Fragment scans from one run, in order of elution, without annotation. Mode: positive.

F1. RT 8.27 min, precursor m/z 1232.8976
[168.0628 10, 184.0718 14, 204.0860 10, 366.1382 100, 367.1422 43, 368.1445 13, 520.5036 5, 521.5065 7, 529.1979 7, 682.5613 5, 683.5746 4, 690.2543 4, 742.5798 4, 743.5819 4, 744.5876 44, 745.5958 20, 746.6042 25, 747.6107 12, 748.6146 5, 845.6285 3]

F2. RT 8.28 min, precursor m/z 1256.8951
[184.0708 39, 199.1058 6, 201.1209 5, 366.1465 8, 596.3219 5, 707.5009 5, 740.5365 5, 744.5952 8, 766.5605 22, 767.5724 8, 768.5865 50, 769.5978 26, 770.6008 100, 771.2149 7, 771.6036 47, 772.6135 79, 773.6279 29, 774.6478 10, 775.6508 9, 782.5557 9, 811.5914 5, 1252.7797 6]

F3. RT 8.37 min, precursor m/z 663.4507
[119.0849 14, 139.1143 8, 144.9960 8, 179.1034 9, 184.0722 37, 185.0891 10, 219.1726 10, 311.1086 9, 338.2720 10, 383.1404 13, 421.1897 9, 427.3624 8, 428.3707 9, 439.2053 39, 481.3882 9, 495.2641 95, 496.2710 43, 551.3259 100, 552.3299 29, 607.3830 45, 608.3895 18, 663.4420 17]

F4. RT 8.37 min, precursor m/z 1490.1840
[184.0708 19, 689.5645 11, 690.5583 13, 720.5782 10, 734.5715 14, 735.5697 18, 744.5991 20, 745.5999 14, 746.5983 8, 747.6033 10, 760.5861 100, 761.5910 55, 762.5939 21, 763.6049 9, 768.5880 8, 770.6110 13, 771.6108 11, 788.6211 24, 824.6545 11, 826.6675 10, 1487.2760 8, 1490.1846 24]

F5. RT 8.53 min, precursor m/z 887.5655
[81.0687 3, 123.1175 6, 155.0094 6, 175.1529 5, 184.0721 31, 185.0768 6, 203.1777 14, 269.2243 6, 283.0188 13, 341.3010 43, 342.3074 10, 395.3140 4, 625.5175 6, 626.5219 4, 627.5356 100, 628.5361 48, 629.5435 50, 630.5494 13, 631.5610 5, 679.5240 4, 885.5302 4, 887.5608 4]

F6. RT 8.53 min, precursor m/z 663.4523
[83.0508 6, 184.0726 39, 185.0779 10, 215.1359 6, 308.1092 5, 325.1734 6, 363.2277 5, 425.3127 6, 433.7411 6, 439.2003 30, 440.1979 8, 495.2665 100, 496.2696 29, 507.4529 6, 551.3304 61, 552.3347 27, 553.3340 6, 591.3350 6, 607.3909 21, 608.4094 7, 609.3990 7, 663.4465 7]

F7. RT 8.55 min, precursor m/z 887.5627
[107.0897 4, 161.1357 4, 171.1137 7, 177.1612 6, 184.0746 31, 185.0821 6, 203.1741 9, 245.2215 4, 267.2742 4, 279.1747 4, 283.0134 11, 287.2350 7, 341.3051 31, 343.3108 6, 361.2683 5, 625.5245 10, 627.5323 100, 628.5394 63, 629.5483 41, 630.5519 20, 885.5556 6, 885.6087 6]

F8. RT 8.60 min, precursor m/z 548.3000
[111.0447 3, 119.0856 100, 120.0900 10, 133.0640 12, 134.0664 5, 135.0811 4, 263.1264 25, 264.1303 5]

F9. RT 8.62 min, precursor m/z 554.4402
[81.0713 3, 102.0919 7, 123.1149 15, 283.2606 33, 284.2662 10, 340.3192 100, 341.3203 20, 342.3231 3, 366.3347 7, 554.4370 7]

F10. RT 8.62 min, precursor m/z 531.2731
[93.0710 9, 104.0605 9, 105.0730 6, 107.0842 5, 119.0854 100, 120.0860 11, 133.0638 28, 135.0858 7, 140.0782 6, 157.0971 5, 184.0713 15, 203.1168 6, 211.1230 6, 215.9350 7, 232.9494 6, 263.1236 12, 275.2029 7, 335.1641 8, 337.2062 8, 357.2336 7, 411.3576 5, 471.2873 8]

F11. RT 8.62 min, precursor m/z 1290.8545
[184.0730 22, 185.0755 4, 756.5555 4, 757.5559 6, 760.5834 100, 761.5830 42, 762.5918 18]

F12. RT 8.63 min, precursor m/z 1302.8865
[184.0724 38, 720.5932 9, 721.5814 13, 734.5703 7, 745.6243 6, 756.5856 8, 760.5820 12, 768.5900 22, 769.5862 21, 770.6070 42, 771.6106 33, 772.6141 100, 773.6208 80, 774.6375 36, 775.6463 11, 776.6305 7, 782.5659 6, 789.6168 10, 792.5939 9, 794.5902 7, 848.6528 7, 1160.3127 6]

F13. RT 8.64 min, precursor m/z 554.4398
[102.0934 9, 115.0381 3, 123.1167 10, 283.2609 44, 284.2645 8, 340.3197 100, 341.3224 35, 366.3418 6, 554.4370 13]

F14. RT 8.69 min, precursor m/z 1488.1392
[184.0708 11, 734.5677 39, 735.5665 12, 744.5508 3, 745.5903 5, 756.5828 4, 760.5831 100, 761.5842 32, 762.5857 14, 763.5972 5, 782.5571 4, 788.6153 7, 824.6425 7]

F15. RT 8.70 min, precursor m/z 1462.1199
[184.0740 25, 590.5607 4, 720.5859 13, 728.5324 4, 729.5699 5, 734.5647 100, 735.5722 43, 736.5696 12, 737.5783 4, 760.5795 60, 761.5722 17, 762.5879 13, 763.6062 7, 771.6093 5, 792.5985 4, 796.6150 10, 798.6316 8, 800.6456 7, 801.6500 5, 813.7007 5, 1172.9825 4, 1459.3007 6]

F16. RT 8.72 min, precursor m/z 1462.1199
[184.0710 11, 559.7751 5, 720.5945 7, 730.5670 9, 731.6119 7, 734.5665 100, 735.5690 61, 736.5864 10, 747.5978 5, 747.6492 5, 757.5641 7, 758.5678 5, 760.5852 72, 761.5868 36, 762.5954 10, 773.6064 5, 774.6611 6, 784.5648 5, 796.6141 5, 797.6188 5, 798.6326 10, 800.6641 6]

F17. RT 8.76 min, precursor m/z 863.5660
[97.0981 5, 129.1052 5, 180.1591 6, 184.0718 99, 185.0767 5, 197.1335 6, 207.9986 7, 253.1046 6, 261.0377 5, 264.2713 11, 267.2662 9, 386.1982 6, 389.2917 6, 522.5186 6, 603.5329 100, 604.5375 35, 605.5494 14, 607.5427 6, 714.0493 6, 761.9637 7, 806.4805 5, 860.6043 12]

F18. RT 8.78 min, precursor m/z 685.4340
[184.0729 52, 495.2671 2, 496.2711 3, 497.2660 2, 552.3300 4, 553.3342 2, 608.3942 3, 685.4329 100]

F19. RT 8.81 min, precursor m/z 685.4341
[184.0718 100, 435.2249 3, 496.2780 5, 608.3953 3, 609.4017 4, 685.4337 89]

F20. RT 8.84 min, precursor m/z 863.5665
[118.0312 7, 120.0848 6, 126.0063 6, 129.0662 6, 184.0716 100, 184.1045 6, 185.0782 5, 212.0933 5, 264.2700 12, 277.1103 5, 313.2912 5, 371.2138 7, 506.2431 5, 520.5067 6, 521.4991 7, 522.5154 5, 548.4053 5, 574.3538 6, 600.4897 6, 603.5338 71, 604.5372 19, 605.5446 20]

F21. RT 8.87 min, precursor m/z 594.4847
[86.0982 10, 94.0813 4, 104.1067 100, 105.1110 8, 124.9974 16, 134.0548 5, 165.0934 4, 184.0717 63, 202.1073 4, 237.1058 4, 267.1003 6, 283.2012 4, 308.1354 5, 310.3083 7, 311.0977 5, 315.1151 5, 323.1809 4, 326.2295 4, 497.4565 5, 591.4688 11, 592.4695 4, 594.4781 56]

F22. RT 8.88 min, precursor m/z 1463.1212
[185.0759 5, 418.1596 4, 589.5506 4, 714.5411 4, 718.5751 4, 720.5872 8, 721.6022 5, 730.5325 4, 731.6265 5, 734.5656 100, 735.5700 48, 736.5730 15, 760.5830 49, 760.6567 4, 761.5875 21, 762.6011 9, 763.6129 6, 782.5506 4, 787.5856 4, 798.6276 4, 800.6673 4, 826.6697 4]

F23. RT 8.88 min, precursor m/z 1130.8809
[125.0022 9, 184.0734 39, 390.2892 7, 468.4391 100, 469.4378 37, 470.2167 7, 538.3423 6, 630.6290 7, 720.6005 7, 734.5742 19, 746.6140 15, 756.5597 44, 757.5469 12, 760.5790 20, 761.5897 6, 768.5834 8, 769.5803 17, 770.6067 9, 782.5529 42, 783.5669 17, 810.5721 6, 811.5919 8]

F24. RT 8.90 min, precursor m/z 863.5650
[86.0960 6, 97.0998 7, 107.0845 8, 124.9957 7, 162.9561 7, 184.0723 100, 185.0747 6, 209.1119 8, 231.1527 6, 260.1615 7, 337.2721 8, 406.2132 9, 472.2625 8, 520.5015 9, 521.5069 13, 603.5336 86, 604.5363 56, 605.5403 31, 606.5748 6, 844.6216 6, 846.6601 8, 861.6677 6]

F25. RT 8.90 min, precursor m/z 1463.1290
[184.0731 6, 185.0733 7, 587.5380 5, 718.5891 4, 719.6230 4, 721.5889 8, 731.5646 5, 734.5652 100, 735.5710 57, 736.5800 12, 736.7183 4, 746.6025 6, 755.3741 4, 760.5836 37, 760.6995 4, 761.5904 18, 772.6220 4, 782.5408 4, 788.6191 4, 796.6252 4, 800.6472 5, 800.6843 4]

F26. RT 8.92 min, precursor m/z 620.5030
[86.0975 8, 104.1073 39, 119.0838 9, 124.0543 10, 124.9981 28, 156.0738 7, 184.0711 38, 186.1346 8, 213.0760 10, 220.1036 7, 243.1197 8, 252.1271 9, 264.2678 10, 291.1620 9, 294.1385 7, 301.0316 7, 320.2253 8, 360.1500 8, 517.3757 8, 557.3832 7, 558.3841 8, 620.4995 100]

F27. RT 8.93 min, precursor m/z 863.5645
[96.0545 5, 184.0739 100, 202.0470 6, 259.0900 7, 264.2815 12, 282.2799 6, 340.2921 5, 341.3001 10, 347.3075 5, 400.2424 5, 540.5408 5, 569.3389 6, 603.5350 59, 604.5389 34, 605.5389 22, 606.5633 7, 615.5938 6, 679.5640 6, 746.6055 5, 803.5556 5, 860.6024 6, 861.5936 7]

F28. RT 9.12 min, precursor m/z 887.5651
[123.0823 5, 184.0716 56, 185.0761 6, 224.1013 5, 269.2231 15, 283.0157 13, 325.1769 7, 339.2698 5, 341.3025 19, 343.2713 5, 361.2764 8, 405.3084 5, 538.4319 6, 625.5267 7, 627.5306 100, 628.5384 41, 629.5554 20, 706.5793 5, 756.5329 5, 781.4083 6, 851.6868 5, 885.6153 6]

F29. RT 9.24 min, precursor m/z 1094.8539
[184.0730 24, 703.5734 100, 704.5779 38, 705.5871 19, 725.5547 63, 726.5613 31, 727.5681 8, 734.5832 9, 736.5751 6, 743.5769 6, 756.5302 6, 760.5758 11, 761.5862 13, 782.5495 14, 783.5551 7, 792.5844 7, 793.6048 7, 794.6107 9, 795.6013 8, 810.5880 9, 820.6522 7, 848.6341 8]

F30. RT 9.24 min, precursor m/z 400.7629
[93.0732 8, 113.0646 8, 123.0827 18, 135.1195 8, 137.0901 8, 177.0230 11, 184.0730 100, 206.1922 9, 214.9382 10, 221.9499 8, 256.0068 32, 260.1296 11, 264.2644 19, 294.1600 9, 295.1456 11, 313.6590 8, 335.1638 10, 370.2439 10, 379.2522 15, 388.7636 8, 390.2503 10, 395.2266 10]

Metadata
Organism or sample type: Homo sapiens
Acquired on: maXis
Preparation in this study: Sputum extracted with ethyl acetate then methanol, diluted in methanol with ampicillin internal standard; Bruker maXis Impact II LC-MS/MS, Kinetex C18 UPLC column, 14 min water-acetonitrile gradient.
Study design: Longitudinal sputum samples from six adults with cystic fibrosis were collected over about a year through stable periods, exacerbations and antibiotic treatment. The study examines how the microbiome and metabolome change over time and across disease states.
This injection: extract: ethyl acetate and methanol; clinical group: cystic fibrosis; method: Bruker maXis Impact II, C18 reversed-phase LC-MS/MS; material: sputum
Study: Longitudinal CF Sputum Samples
Accession: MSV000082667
